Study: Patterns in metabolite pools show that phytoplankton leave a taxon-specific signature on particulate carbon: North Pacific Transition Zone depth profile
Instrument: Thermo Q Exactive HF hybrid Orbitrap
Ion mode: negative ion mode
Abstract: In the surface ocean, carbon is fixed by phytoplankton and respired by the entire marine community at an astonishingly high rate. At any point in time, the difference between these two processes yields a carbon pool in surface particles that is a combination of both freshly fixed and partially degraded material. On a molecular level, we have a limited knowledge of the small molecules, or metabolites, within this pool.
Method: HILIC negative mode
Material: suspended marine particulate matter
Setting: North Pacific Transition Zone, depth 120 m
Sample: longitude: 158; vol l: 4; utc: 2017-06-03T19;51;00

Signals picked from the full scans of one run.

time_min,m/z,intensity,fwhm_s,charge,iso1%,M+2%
0.86,107.035,5.1e5,7,-,-,-
0.99,61.987,2.1e6,26,-,-,-
0.99,106.040,1.4e6,5,-,-,-
1.02,60.983,1.0e6,9,-,-,-
1.05,114.935,2.8e6,25,-,-,-
1.12,83.024,8.8e5,4,-,-,-
1.14,60.983,1.2e6,15,-,-,-
1.23,61.017,9.8e5,10,-,-,-
1.25,60.967,1.4e6,11,-,-,-
1.29,94.980,1.8e6,26,-,-,-
1.29,116.934,1.3e6,133,-,-,-
1.31,103.039,1.6e6,89,-,-,-
1.35,60.870,5.6e5,15,-,-,-
1.38,80.964,2.3e6,37,-,-,-
1.44,61.987,1.9e6,35,-,-,-
1.44,106.040,1.3e6,5,-,-,-
1.46,61.017,8.2e5,7,-,-,-
1.47,60.967,1.3e6,5,-,-,-
1.66,162.982,5.7e5,5,-,-,-
1.67,60.870,6.8e5,6,-,-,-
1.69,186.154,1.3e6,5,-,-,-
1.69,171.139,7.4e5,8,-,-,-
1.72,60.983,1.1e6,9,-,-,-
1.73,157.123,2.9e6,5,1,13,-
1.73,172.139,2.6e6,5,1,12,-
1.76,94.980,1.8e6,17,-,-,-
1.79,60.967,1.1e6,6,-,-,-
1.81,61.017,8.8e5,8,-,-,-
1.81,60.870,7.1e5,9,-,-,-
1.82,143.107,1.8e6,5,1,9,-
1.90,94.980,1.7e6,8,-,-,-
1.90,106.040,1.6e6,4,-,-,-
1.90,60.967,1.5e6,4,-,-,-
1.90,61.017,1.1e6,4,-,-,-
1.96,129.091,9.1e5,5,-,-,-
1.99,242.176,7.4e5,5,-,-,-
2.00,171.102,1.4e6,13,1,10,-
2.00,207.012,6.9e5,5,-,-,-
2.02,60.983,1.1e6,14,-,-,-
2.04,61.115,8.4e5,16,-,-,-
